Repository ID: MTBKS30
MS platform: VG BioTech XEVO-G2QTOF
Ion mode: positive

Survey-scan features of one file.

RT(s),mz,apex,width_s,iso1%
128,341.131,4.9e2,2,-
128,273.109,2.7e2,2,-
128,202.951,2.4e2,3,-
128,300.145,2.3e2,3,-
129,250.119,3.1e2,6,-
129,279.135,1.5e2,6,-
129,190.053,1.5e2,7,-
129,154.055,1.4e2,7,-
130,157.048,1.9e2,8,-
130,263.096,3.5e2,5,28
130,247.108,2.9e2,2,-
130,139.037,8.7e2,1,-
130,217.036,2.6e2,6,-
130,396.146,2.4e2,3,-
130,470.252,2.3e2,4,-
130,336.187,1.7e2,10,-
130,145.051,1.3e2,4,-
131,413.189,8.9e2,6,28
131,98.059,1.4e2,9,-
131,129.055,1.4e2,8,-
132,130.964,1.8e2,7,-
132,387.144,1.6e2,8,-
133,206.049,5.8e2,5,-
133,200.128,4.3e2,5,-
133,206.119,1.6e2,6,-
133,232.097,6.5e2,5,-
133,84.044,3.9e2,5,-
133,182.982,1.5e2,5,-
135,380.150,4.2e2,7,-
135,171.027,2.3e2,5,-
135,233.097,1.9e2,5,-
135,662.223,1.4e2,10,-
136,146.593,2.0e2,11,-
136,138.056,1.9e2,10,-
136,167.067,1.4e2,6,-
137,103.054,5.2e2,4,-
137,291.166,3.8e2,8,-
137,237.089,2.6e2,8,-
138,307.183,8.8e2,10,-
138,129.138,8.0e2,7,-
